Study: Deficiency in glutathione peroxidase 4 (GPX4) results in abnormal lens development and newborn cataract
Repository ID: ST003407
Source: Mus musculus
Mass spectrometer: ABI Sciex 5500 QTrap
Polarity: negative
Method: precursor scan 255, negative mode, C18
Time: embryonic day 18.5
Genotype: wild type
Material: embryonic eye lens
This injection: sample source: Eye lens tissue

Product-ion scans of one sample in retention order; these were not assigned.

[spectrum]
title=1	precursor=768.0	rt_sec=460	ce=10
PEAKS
255.2(28%) 315.0(32%) 331.0(32%)
358.0(44%) 363.9(24%) 369.9(24%)
375.9(20%) 392.0(20%) 394.0(20%)
410.9(44%) 426.0(20%) 429.0(24%)
437.9(32%) 442.0(20%) 452.0(40%)
454.1(36%) 456.2(24%) 464.0(21%)
501.0(24%) 503.9(24%) 513.9(28%)
521.9(29%) 535.9(39%) 539.9(24%)
543.9(39%) 557.9(24%) 561.9(33%)
565.5(21%) 567.5(32%) 604.0(33%)
667.9(24%) 687.9(35%) 704.0(43%)
727.9(28%) 767.8(100%) 768.3(53%)

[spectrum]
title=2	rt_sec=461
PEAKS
301.1(100%) 323.1(8%) 339.3(7%)
351.3(27%) 358.9(6%) 382.0(3%)
393.2(10%) 419.1(3%) 430.3(3%)
435.5(6%) 445.0(7%) 453.0(3%)
476.5(4%) 487.9(3%) 511.7(41%)
537.5(6%) 556.9(4%) 571.0(3%)
613.8(5%) 631.7(3%) 649.0(2%)
746.0(4%) 780.1(4%) 930.2(9%)
946.5(2%)

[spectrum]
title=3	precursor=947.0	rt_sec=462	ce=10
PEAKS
255.2(94%) 303.0(38%) 325.0(44%)
333.0(48%) 345.1(50%) 375.1(31%)
387.0(42%) 389.0(33%) 416.9(77%)
423.0(46%) 451.9(44%) 488.9(62%)
497.0(35%) 503.0(35%) 507.0(33%)
531.0(38%) 556.8(50%) 566.9(38%)
579.0(31%) 592.9(50%) 599.0(100%)
608.8(50%) 611.0(38%) 616.9(62%)
625.0(69%) 642.9(38%) 654.8(42%)
658.8(65%) 678.8(50%) 683.0(71%)
722.8(42%) 741.0(52%) 806.8(56%)
823.2(44%) 847.0(50%) 906.8(35%)

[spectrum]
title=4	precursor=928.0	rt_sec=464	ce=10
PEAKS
255.2(100%) 281.2(94%) 323.9(38%)
327.9(28%) 335.0(25%) 345.0(46%)
349.9(23%) 359.9(31%) 366.0(36%)
367.0(23%) 387.0(28%) 422.0(24%)
426.9(24%) 429.0(41%) 431.9(24%)
474.0(39%) 484.0(24%) 501.0(28%)
507.0(66%) 540.8(25%) 544.0(24%)
559.0(24%) 564.8(28%) 580.0(63%)
624.1(26%) 631.0(24%) 641.8(33%)
661.8(24%) 675.9(24%) 679.9(33%)
744.0(26%) 843.8(34%) 847.9(29%)
908.0(25%) 927.8(41%) 928.4(61%)

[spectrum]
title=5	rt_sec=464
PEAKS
301.2(100%) 313.6(3%) 322.7(7%)
339.9(6%) 351.3(19%) 359.0(18%)
364.5(2%) 371.6(3%) 377.2(16%)
393.1(34%) 401.5(9%) 407.4(9%)
422.8(3%) 435.3(14%) 469.2(5%)
483.2(2%) 490.8(3%) 512.0(25%)
537.5(30%) 552.3(5%) 559.9(6%)
582.8(5%) 613.9(20%) 631.9(5%)
661.9(3%) 795.5(2%) 930.5(17%)
947.0(20%)

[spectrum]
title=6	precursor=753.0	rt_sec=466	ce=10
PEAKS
339.1(20%) 343.0(22%) 379.0(18%)
387.0(27%) 391.0(22%) 408.9(45%)
410.9(38%) 428.9(18%) 435.0(21%)
458.0(18%) 459.0(18%) 462.9(18%)
464.9(22%) 469.0(58%) 478.9(32%)
487.0(25%) 488.9(33%) 509.0(32%)
509.6(22%) 510.9(24%) 521.0(23%)
524.9(43%) 530.9(31%) 544.9(22%)
546.9(21%) 548.9(40%) 568.9(24%)
588.9(29%) 608.9(22%) 652.8(20%)
672.8(27%) 688.9(22%) 692.9(34%)
712.9(30%) 732.9(55%) 752.8(100%)

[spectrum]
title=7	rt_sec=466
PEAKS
301.1(100%) 323.4(62%) 338.9(42%)
351.2(49%) 358.8(40%) 366.7(9%)
379.2(18%) 390.0(8%) 393.3(17%)
398.6(6%) 408.1(22%) 420.8(30%)
426.3(6%) 435.3(10%) 446.9(12%)
456.7(9%) 463.4(3%) 489.8(8%)
511.8(73%) 516.0(2%) 532.4(3%)
537.6(42%) 552.5(4%) 613.8(61%)
630.1(10%) 645.8(5%) 663.0(14%)
752.4(3%) 811.5(2%) 916.5(8%)
929.8(9%) 947.5(24%) 987.2(9%)

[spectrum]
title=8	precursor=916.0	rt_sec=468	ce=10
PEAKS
157.0(25%) 327.0(47%) 342.9(47%)
369.9(38%) 388.9(88%) 402.1(28%)
427.9(31%) 429.2(56%) 453.8(31%)
457.9(25%) 470.9(38%) 485.9(25%)
495.0(34%) 496.2(28%) 500.0(31%)
517.9(69%) 539.0(38%) 546.0(28%)
550.9(47%) 559.8(38%) 565.8(38%)
583.9(44%) 588.0(38%) 627.9(88%)
635.8(25%) 645.9(28%) 649.9(34%)
672.1(47%) 683.8(59%) 749.9(47%)
753.9(28%) 755.9(41%) 895.8(31%)
896.0(28%) 915.7(41%) 916.4(100%)

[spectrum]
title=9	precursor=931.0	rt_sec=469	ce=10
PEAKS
255.2(37%) 255.6(51%) 315.0(49%)
323.0(39%) 347.2(61%) 355.1(44%)
377.0(49%) 383.1(66%) 395.2(54%)
411.2(59%) 413.0(39%) 437.1(41%)
449.3(51%) 459.0(37%) 473.1(37%)
530.9(41%) 540.8(100%) 542.9(51%)
556.9(49%) 567.0(73%) 606.9(49%)
620.9(51%) 627.0(63%) 636.8(44%)
643.0(37%) 644.8(59%) 647.0(49%)
650.8(39%) 655.3(80%) 690.9(49%)
696.8(37%) 710.9(39%) 750.9(68%)
790.9(44%) 830.9(59%) 910.9(44%)

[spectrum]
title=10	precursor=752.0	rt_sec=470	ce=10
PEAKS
197.2(35%) 225.2(28%) 255.2(50%)
263.3(50%) 269.2(19%) 298.2(28%)
301.3(16%) 308.9(20%) 351.2(16%)
352.0(17%) 353.2(31%) 364.1(21%)
367.9(13%) 392.9(17%) 395.0(13%)
412.9(14%) 426.9(38%) 435.0(14%)
442.0(13%) 453.9(13%) 454.9(13%)
460.0(17%) 461.9(19%) 467.9(19%)
473.1(16%) 478.9(22%) 490.1(14%)
523.9(28%) 527.9(42%) 547.9(24%)
565.9(14%) 611.9(13%) 671.9(24%)
685.9(13%) 731.9(14%) 751.9(100%)

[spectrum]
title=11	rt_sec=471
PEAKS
301.2(100%) 323.1(6%) 339.5(5%)
351.2(11%) 358.8(8%) 367.3(7%)
379.1(6%) 393.3(8%) 403.9(3%)
420.3(2%) 435.1(6%) 507.4(5%)
511.6(45%) 537.5(43%) 541.2(5%)
613.9(48%) 623.4(6%) 649.7(2%)
663.5(5%) 668.0(6%) 767.9(3%)
792.0(4%) 870.0(3%) 930.4(9%)
946.4(10%)

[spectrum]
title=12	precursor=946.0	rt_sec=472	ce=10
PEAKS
209.2(11%) 211.2(25%) 255.2(100%)
316.9(7%) 346.0(14%) 385.9(11%)
407.0(8%) 421.0(8%) 428.9(14%)
447.9(8%) 455.8(8%) 460.9(8%)
466.9(23%) 501.0(8%) 501.9(14%)
530.9(17%) 533.8(18%) 538.0(13%)
565.9(8%) 581.8(48%) 584.0(21%)
610.0(38%) 624.8(15%) 629.9(11%)
631.8(14%) 644.1(8%) 657.9(11%)
682.0(8%) 741.9(30%) 757.8(17%)
795.8(14%) 844.0(11%) 845.9(13%)
925.8(11%) 945.6(8%) 946.2(8%)

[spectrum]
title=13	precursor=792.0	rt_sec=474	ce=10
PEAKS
283.2(50%) 300.0(38%) 302.1(17%)
315.1(19%) 325.0(17%) 327.0(20%)
363.1(17%) 367.0(17%) 382.0(20%)
406.0(18%) 428.9(23%) 431.9(29%)
440.0(17%) 466.9(23%) 480.9(22%)
495.9(20%) 509.9(17%) 541.8(18%)
545.9(26%) 547.9(21%) 563.9(38%)
588.0(19%) 625.9(17%) 626.5(19%)
627.9(17%) 647.9(31%) 651.9(23%)
656.9(19%) 723.5(56%) 724.5(100%)
731.8(24%) 746.2(46%) 751.8(20%)
771.8(22%) 791.9(87%) 792.3(43%)

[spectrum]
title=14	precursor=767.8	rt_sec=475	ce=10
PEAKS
316.0(31%) 326.8(57%) 344.9(18%)
353.1(38%) 374.0(26%) 382.0(22%)
391.1(44%) 423.9(34%) 428.0(25%)
443.9(21%) 449.9(18%) 460.9(21%)
471.0(22%) 472.0(22%) 474.1(26%)
482.9(18%) 485.9(31%) 487.9(21%)
490.0(44%) 491.0(22%) 495.0(44%)
497.9(56%) 503.9(18%) 514.0(18%)
514.9(25%) 523.9(59%) 547.9(18%)
565.6(29%) 566.6(19%) 567.5(26%)
567.9(21%) 583.9(34%) 648.0(22%)
680.0(57%) 747.8(51%) 767.8(100%)

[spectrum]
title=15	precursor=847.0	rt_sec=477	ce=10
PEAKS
327.0(35%) 350.9(37%) 409.0(66%)
434.9(32%) 437.1(31%) 466.9(38%)
476.9(32%) 484.9(33%) 489.0(38%)
497.0(41%) 500.9(39%) 502.9(41%)
504.9(33%) 510.9(36%) 518.9(58%)
522.9(55%) 526.9(56%) 534.9(53%)
553.9(38%) 558.9(37%) 562.9(43%)
580.9(38%) 590.9(50%) 602.9(59%)
618.9(43%) 622.9(59%) 627.0(36%)
642.8(52%) 662.9(50%) 682.8(73%)
702.9(54%) 726.8(63%) 746.9(54%)
786.8(42%) 826.8(52%) 846.9(100%)

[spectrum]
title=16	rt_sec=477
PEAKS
301.1(18%) 318.8(5%) 339.4(15%)
351.8(2%) 359.1(23%) 377.5(4%)
387.5(9%) 406.5(2%) 418.9(27%)
423.4(4%) 428.2(5%) 444.1(15%)
455.4(20%) 463.5(15%) 500.8(6%)
507.2(100%) 537.9(17%) 545.5(4%)
553.0(15%) 582.3(6%) 598.0(14%)
605.8(4%) 614.0(11%) 661.5(2%)
709.8(3%) 929.8(6%)

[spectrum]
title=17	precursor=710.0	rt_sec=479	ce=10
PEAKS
304.1(24%) 320.1(33%) 323.0(16%)
330.9(35%) 333.9(24%) 339.1(27%)
352.0(18%) 353.0(22%) 358.0(16%)
367.9(14%) 372.9(31%) 393.1(12%)
395.0(12%) 397.9(25%) 403.0(18%)
419.1(12%) 446.1(90%) 450.1(35%)
457.8(20%) 459.8(27%) 477.9(20%)
488.0(14%) 490.0(29%) 504.0(20%)
509.0(16%) 537.2(20%) 544.8(39%)
546.0(27%) 565.9(24%) 569.8(20%)
591.9(20%) 609.9(29%) 629.9(59%)
650.0(20%) 664.2(24%) 709.9(100%)

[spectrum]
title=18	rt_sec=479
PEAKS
301.6(7%) 321.0(26%) 341.8(16%)
350.2(8%) 358.9(60%) 371.1(10%)
378.9(4%) 383.2(4%) 388.2(16%)
390.0(3%) 404.4(5%) 412.0(4%)
418.1(11%) 426.0(4%) 433.8(2%)
438.5(2%) 466.8(5%) 479.8(4%)
490.0(2%) 507.4(100%) 539.5(2%)
553.7(13%) 582.3(5%) 598.5(2%)
613.3(4%) 653.2(4%) 681.7(12%)
695.4(3%) 946.7(3%)

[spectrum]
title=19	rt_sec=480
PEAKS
314.8(9%) 318.4(4%) 334.8(6%)
341.0(26%) 354.9(12%) 359.1(45%)
362.0(16%) 379.2(8%) 387.4(15%)
398.2(19%) 413.2(8%) 434.8(6%)
444.7(2%) 463.9(16%) 477.5(9%)
490.5(5%) 507.2(100%) 514.8(6%)
535.2(6%) 538.9(26%) 553.9(24%)
595.6(8%) 613.8(12%) 680.9(21%)
723.8(7%) 740.7(2%) 946.9(9%)

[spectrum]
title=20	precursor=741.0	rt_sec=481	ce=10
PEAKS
303.0(21%) 311.0(17%) 323.0(26%)
325.0(16%) 339.0(16%) 358.9(16%)
361.0(20%) 364.9(16%) 373.0(19%)
375.0(16%) 383.1(54%) 392.9(17%)
426.9(38%) 429.0(19%) 430.8(17%)
443.0(16%) 461.0(20%) 468.9(26%)
472.9(24%) 476.9(42%) 481.0(22%)
488.9(23%) 497.0(34%) 504.9(16%)
512.9(21%) 516.9(30%) 536.9(58%)
556.9(44%) 617.0(27%) 620.9(45%)
634.9(19%) 661.0(38%) 680.8(56%)
700.8(26%) 720.9(40%) 740.9(100%)

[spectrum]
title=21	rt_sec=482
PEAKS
302.5(14%) 322.6(13%) 341.2(3%)
348.5(8%) 355.2(5%) 359.0(9%)
377.8(13%) 397.4(11%) 428.7(6%)
440.0(9%) 447.6(4%) 463.8(15%)
472.4(4%) 483.0(10%) 501.0(5%)
507.4(100%) 515.0(3%) 523.7(8%)
540.2(19%) 552.4(5%) 597.9(10%)
613.8(41%) 661.9(17%) 667.2(3%)
681.4(6%) 929.4(4%)

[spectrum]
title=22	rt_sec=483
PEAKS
301.8(29%) 322.0(4%) 323.9(20%)
340.4(16%) 348.5(19%) 354.5(5%)
358.9(44%) 367.8(12%) 379.0(28%)
399.4(17%) 404.0(3%) 411.1(5%)
418.7(2%) 424.9(23%) 452.0(6%)
462.8(12%) 507.5(100%) 531.8(3%)
539.8(11%) 553.8(30%) 597.1(14%)
614.1(46%) 660.4(8%) 680.5(16%)
929.8(14%) 946.7(8%)

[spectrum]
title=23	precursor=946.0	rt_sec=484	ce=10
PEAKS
255.2(43%) 317.0(29%) 343.0(14%)
356.0(29%) 359.4(29%) 370.1(63%)
378.1(18%) 387.0(14%) 388.1(14%)
403.0(18%) 423.0(45%) 437.9(22%)
466.9(16%) 529.8(14%) 537.8(14%)
549.9(24%) 564.9(24%) 568.8(14%)
570.9(24%) 584.0(29%) 591.8(29%)
595.9(18%) 601.9(20%) 620.2(24%)
621.9(80%) 638.0(27%) 657.9(29%)
661.8(14%) 671.9(22%) 673.9(39%)
681.9(33%) 741.7(24%) 782.1(16%)
825.8(18%) 945.8(100%) 946.2(16%)

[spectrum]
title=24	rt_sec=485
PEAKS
302.2(7%) 314.8(2%) 321.3(6%)
329.4(3%) 335.1(12%) 342.6(3%)
353.9(5%) 359.1(7%) 362.0(6%)
378.8(7%) 392.5(7%) 397.3(6%)
423.8(12%) 446.6(3%) 452.0(7%)
462.9(13%) 477.9(9%) 497.9(4%)
507.6(100%) 526.4(9%) 537.4(3%)
541.2(6%) 568.0(3%) 597.9(9%)
607.4(3%) 614.7(14%) 677.6(5%)
680.9(18%) 972.0(9%)

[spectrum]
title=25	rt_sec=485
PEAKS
302.8(16%) 315.1(10%) 359.0(23%)
376.7(30%) 382.0(15%) 391.6(7%)
411.8(14%) 449.2(6%) 463.3(9%)
468.6(4%) 507.4(100%) 524.0(3%)
538.1(32%) 553.5(13%) 614.0(40%)
661.9(4%) 680.2(33%) 697.0(3%)
930.5(3%)

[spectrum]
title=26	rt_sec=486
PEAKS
302.0(5%) 322.4(4%) 341.0(4%)
359.1(9%) 388.6(5%) 405.8(4%)
437.5(4%) 507.3(100%) 538.6(4%)
553.1(11%) 589.8(3%) 596.8(4%)
681.1(9%) 703.3(4%) 722.8(3%)

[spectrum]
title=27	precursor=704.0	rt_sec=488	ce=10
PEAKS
306.3(13%) 329.0(14%) 344.1(16%)
347.9(15%) 350.9(15%) 372.9(16%)
390.0(20%) 396.1(28%) 405.1(20%)
405.9(13%) 415.9(14%) 424.0(16%)
427.9(16%) 449.0(16%) 454.0(16%)
455.9(31%) 460.0(13%) 462.9(16%)
476.0(15%) 495.9(19%) 499.9(32%)
503.9(19%) 520.0(17%) 531.2(21%)
540.0(20%) 543.9(27%) 560.0(34%)
583.9(17%) 603.8(25%) 611.8(16%)
623.9(20%) 644.2(13%) 663.9(36%)
683.8(18%) 703.9(100%) 704.3(21%)

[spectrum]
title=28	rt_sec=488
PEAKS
301.1(6%) 322.4(6%) 341.2(13%)
364.0(2%) 367.9(5%) 379.1(3%)
384.8(2%) 398.2(6%) 402.8(13%)
423.0(5%) 428.6(7%) 442.9(8%)
463.9(2%) 471.0(5%) 507.5(100%)
521.8(3%) 529.0(5%) 539.0(5%)
554.1(6%) 566.8(7%) 581.6(3%)
597.5(5%) 613.4(22%) 651.6(10%)
680.3(4%) 720.2(7%) 758.4(3%)
948.0(2%)

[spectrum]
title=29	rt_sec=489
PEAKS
301.8(5%) 315.8(10%) 321.1(6%)
340.3(10%) 358.4(16%) 362.8(3%)
371.0(7%) 377.6(2%) 399.1(5%)
404.4(4%) 419.2(12%) 435.2(2%)
444.4(7%) 453.8(3%) 463.2(4%)
507.5(100%) 519.2(2%) 528.2(3%)
539.1(12%) 541.9(2%) 554.1(12%)
567.9(3%) 597.7(11%) 613.2(4%)
681.8(2%)

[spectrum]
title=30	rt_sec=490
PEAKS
322.8(4%) 339.7(4%) 358.4(7%)
362.4(3%) 378.3(4%) 398.3(4%)
432.8(4%) 442.0(3%) 462.9(10%)
469.2(9%) 483.2(6%) 500.0(4%)
507.5(100%) 539.5(5%) 553.4(3%)
571.5(6%) 597.4(7%) 613.4(8%)
722.2(3%)

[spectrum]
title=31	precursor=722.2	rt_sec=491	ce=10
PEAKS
283.2(100%) 283.8(7%) 304.2(2%)
456.2(21%) 471.9(2%) 722.5(76%)

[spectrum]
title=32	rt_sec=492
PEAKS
314.9(5%) 342.9(3%) 463.3(6%)
507.3(100%) 539.9(6%) 553.6(4%)
575.6(3%) 581.2(3%) 597.4(3%)
614.4(5%) 681.0(10%)

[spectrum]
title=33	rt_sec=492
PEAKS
301.2(2%) 314.3(13%) 322.4(6%)
334.0(22%) 338.8(3%) 343.0(12%)
351.1(10%) 359.1(9%) 380.0(7%)
399.1(25%) 412.0(13%) 419.4(13%)
428.1(22%) 444.6(7%) 471.0(3%)
507.3(100%) 544.6(4%) 554.1(9%)
567.2(2%) 591.4(3%) 613.6(3%)
683.0(10%) 901.8(9%)

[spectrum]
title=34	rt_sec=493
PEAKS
301.4(5%) 323.1(10%) 338.0(13%)
359.1(21%) 399.3(5%) 423.2(7%)
429.9(5%) 462.8(13%) 477.6(3%)
507.3(100%) 572.8(7%) 583.0(3%)
659.6(4%) 681.1(37%) 818.5(2%)
924.6(4%)

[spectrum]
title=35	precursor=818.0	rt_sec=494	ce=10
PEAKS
349.0(23%) 393.9(20%) 440.9(47%)
468.0(13%) 471.0(10%) 476.9(47%)
589.9(27%) 653.9(7%) 677.9(20%)
693.9(20%) 697.9(40%) 797.8(33%)
817.8(100%)

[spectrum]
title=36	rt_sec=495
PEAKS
302.6(27%) 322.5(6%) 354.7(8%)
359.1(29%) 370.0(9%) 387.2(21%)
400.3(20%) 422.5(4%) 463.9(43%)
490.4(6%) 507.4(100%) 512.0(8%)
583.2(10%) 680.8(29%)

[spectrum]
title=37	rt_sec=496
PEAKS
301.2(18%) 310.5(7%) 321.4(48%)
338.8(46%) 343.0(26%) 358.6(92%)
368.3(10%) 467.4(20%) 502.6(10%)
507.5(100%) 511.0(3%) 540.2(80%)
552.1(46%) 641.1(21%) 680.9(31%)
749.7(30%)

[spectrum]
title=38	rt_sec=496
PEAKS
301.4(32%) 314.6(24%) 318.5(8%)
334.8(16%) 338.8(8%) 358.6(18%)
369.2(14%) 380.0(8%) 384.8(30%)
400.2(18%) 411.4(12%) 426.0(8%)
508.2(100%) 512.2(14%) 588.7(6%)
881.7(6%) 977.8(8%)

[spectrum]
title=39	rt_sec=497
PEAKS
302.3(70%) 314.9(61%) 321.6(79%)
334.1(24%) 341.1(61%) 344.8(18%)
352.4(6%) 358.4(100%) 362.8(24%)
399.0(70%) 403.6(39%) 412.6(100%)
418.8(24%) 429.6(30%) 436.2(39%)
454.0(70%) 464.7(85%) 472.9(18%)
496.0(9%) 499.0(12%) 528.9(33%)
900.0(27%)

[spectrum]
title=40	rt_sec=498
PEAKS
323.2(42%) 340.6(87%) 366.0(100%)
387.4(16%) 398.8(42%) 404.2(26%)
424.0(11%) 444.7(8%) 452.8(11%)
480.4(26%) 501.4(32%) 514.8(13%)
548.1(58%) 588.0(47%) 608.6(16%)
680.6(13%) 716.3(34%)
